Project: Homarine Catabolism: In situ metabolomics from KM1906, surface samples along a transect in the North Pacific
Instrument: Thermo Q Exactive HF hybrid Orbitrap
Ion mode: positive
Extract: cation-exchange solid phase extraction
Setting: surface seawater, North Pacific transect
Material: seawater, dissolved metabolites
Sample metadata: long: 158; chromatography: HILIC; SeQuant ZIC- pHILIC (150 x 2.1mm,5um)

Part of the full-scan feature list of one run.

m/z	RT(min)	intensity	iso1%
318.300	4.33	1.5e4	-
104.037	4.33	1.5e4	-
319.055	4.33	1.4e4	-
101.071	4.35	4.6e4	-
416.373	4.35	1.9e4	-
145.097	4.35	1.5e4	-
218.073	4.36	2.5e4	-
552.871	4.38	1.6e4	-
209.154	4.38	1.5e4	-
180.982	4.38	1.4e4	-
94.053	4.38	1.4e4	-
150.085	4.39	2.1e4	-
126.075	4.41	1.7e4	-
228.123	4.41	1.6e4	-
354.994	4.41	1.5e4	-
219.134	4.44	3.4e4	-
234.134	4.44	1.7e4	-
170.045	4.46	5.4e4	-
218.936	4.49	2.3e4	-
140.071	4.55	6.3e4	-
356.280	4.55	1.5e4	-
405.135	4.58	3.9e4	-
157.170	4.58	1.7e4	-
246.134	4.60	2.9e4	-
273.254	4.60	2.0e4	-
371.327	4.60	1.5e4	-
211.200	4.61	1.7e4	-
194.997	4.61	1.6e4	-
96.056	4.63	6.2e4	-
69.045	4.63	5.4e4	-
84.056	4.63	4.2e4	-
144.081	4.63	3.2e4	-
134.097	4.63	2.1e4	-
120.081	4.63	2.1e4	-
200.128	4.63	1.9e4	-
157.061	4.63	1.8e4	-
84.045	4.63	1.7e4	-
101.060	4.63	1.5e4	-
120.056	4.64	5.0e4	-
110.072	4.64	3.9e4	-
163.050	4.64	3.2e4	-
122.060	4.64	3.1e4	-
106.066	4.64	3.0e4	-
97.051	4.64	1.9e4	-
108.045	4.64	1.8e4	-
130.109	4.64	1.8e4	-
73.040	4.64	1.7e4	-
261.144	4.64	1.6e4	-
258.279	4.64	1.6e4	-
134.118	4.64	1.6e4	-
187.999	4.66	3.0e4	-
258.170	4.66	1.9e4	-
275.277	4.66	1.6e4	-
304.248	4.66	1.6e4	-
183.161	4.66	1.5e4	-
208.097	4.66	1.5e4	-
357.098	4.67	2.2e4	-
113.046	4.67	1.9e4	-
114.128	4.67	1.5e4	-
123.056	4.69	3.2e4	-
382.130	4.69	2.2e4	-
160.133	4.69	1.9e4	-
150.128	4.69	1.8e4	-
663.454	4.69	1.6e4	-
112.112	4.71	1.6e4	-
186.008	4.71	1.5e4	-
127.050	4.71	1.5e4	-
175.108	4.71	1.4e4	-
129.066	4.71	1.4e4	-
107.061	4.72	3.5e4	-
255.075	4.72	2.0e4	-
97.992	4.72	1.8e4	-
113.060	4.72	1.7e4	-
152.071	4.72	1.6e4	-
189.148	4.72	1.5e4	-
218.211	4.74	1.7e4	-
88.096	4.74	1.7e4	-
227.201	4.74	1.6e4	-
113.071	4.75	2.1e4	-
240.232	4.75	1.4e4	-
256.059	4.77	2.1e4	-
420.332	4.78	4.0e4	-
141.047	4.78	3.9e4	-
159.030	4.78	2.9e4	-
219.047	4.78	2.6e4	-
168.946	4.78	2.3e4	-
142.004	4.78	1.9e4	-
284.295	4.78	1.5e4	-
399.891	4.78	1.4e4	-
278.903	4.80	2.2e4	-
482.405	4.80	2.2e4	-
208.118	4.80	2.1e4	-
230.175	4.80	1.6e4	-
314.147	4.81	2.5e4	-
170.081	4.81	2.0e4	-
234.918	4.81	1.8e4	-
350.327	4.83	1.7e4	-
304.175	4.83	1.6e4	-
334.310	4.84	1.8e4	-
180.102	4.84	1.7e4	-
133.064	4.84	1.6e4	-
273.976	4.86	2.5e4	-
185.092	4.86	2.0e4	-
149.014	4.86	1.6e4	-
302.305	4.88	1.6e4	-
193.095	4.89	1.7e4	-
265.177	4.92	1.8e4	-
399.109	4.94	3.3e4	-
388.212	4.94	2.4e4	-
428.276	4.94	2.0e4	-
187.108	4.94	1.9e4	-
212.165	4.94	1.6e4	-
214.984	4.95	1.5e4	-
288.253	4.97	1.7e4	-
189.149	4.97	1.6e4	-
104.037	4.97	1.4e4	-
482.406	4.98	1.9e4	-
359.205	4.98	1.7e4	-
146.081	5.00	6.1e4	-
358.234	5.00	2.5e4	-
285.200	5.02	6.1e4	-
521.359	5.02	4.4e4	-
318.300	5.02	1.7e4	-
450.184	5.02	1.7e4	-
350.327	5.02	1.6e4	-
88.096	5.02	1.6e4	-
186.113	5.02	1.5e4	-
354.051	5.03	4.7e4	-
155.107	5.03	1.4e4	-
140.045	5.03	1.4e4	-
100.040	5.05	2.1e4	-
284.295	5.05	1.6e4	-
114.066	5.06	2.8e4	-
208.181	5.06	2.2e4	-
262.144	5.08	3.2e4	-
262.172	5.08	2.4e4	-
243.207	5.08	2.0e4	-
88.022	5.08	1.8e4	-
172.883	5.08	1.6e4	-
135.117	5.08	1.5e4	-
343.154	5.09	1.8e4	-
227.212	5.09	1.5e4	-
124.112	5.09	1.4e4	-
239.096	5.11	2.1e4	-
228.123	5.11	1.6e4	-
137.998	5.11	1.6e4	-
293.896	5.12	1.8e4	-
278.203	5.12	1.7e4	-
211.200	5.12	1.7e4	-
255.075	5.12	1.6e4	-
282.279	5.12	1.6e4	-
169.122	5.12	1.6e4	-
168.123	5.12	1.5e4	-
180.982	5.12	1.5e4	-
163.108	5.14	2.2e4	-
456.883	5.14	2.0e4	-
194.997	5.14	1.6e4	-
378.905	5.15	2.0e4	-
320.128	5.15	1.7e4	-
234.185	5.17	3.8e4	-
131.043	5.19	6.6e4	-
225.029	5.19	2.1e4	-
60.058	5.19	1.8e4	-
198.149	5.19	1.6e4	-
216.067	5.19	1.4e4	-
93.041	5.20	5.9e4	-
425.267	5.20	1.8e4	-
192.123	5.20	1.6e4	-
153.077	5.20	1.5e4	-
140.011	5.22	2.2e4	-
209.013	5.23	2.1e4	-
385.976	5.23	2.1e4	-
533.280	5.23	1.9e4	-
182.118	5.23	1.9e4	-
91.123	5.23	1.9e4	-
208.170	5.23	1.8e4	-
189.148	5.23	1.6e4	-
131.162	5.25	2.8e4	-
184.003	5.25	2.0e4	-
460.270	5.25	1.7e4	-
226.211	5.25	1.5e4	-
98.090	5.26	3.8e4	-
241.003	5.26	1.9e4	-
117.066	5.26	1.6e4	-
394.353	5.26	1.6e4	-
371.327	5.28	1.8e4	-
492.324	5.29	5.9e4	-
284.295	5.29	2.1e4	-
302.306	5.29	1.9e4	-
297.041	5.29	1.5e4	-
141.510	5.31	2.8e4	-
105.034	5.31	1.8e4	-
84.045	5.31	1.6e4	-
98.985	5.32	5.1e4	-
117.102	5.32	2.7e4	-
366.373	5.32	2.2e4	-
105.066	5.32	1.5e4	-
404.032	5.34	2.9e4	-
154.122	5.34	1.5e4	-
105.045	5.35	4.0e4	-
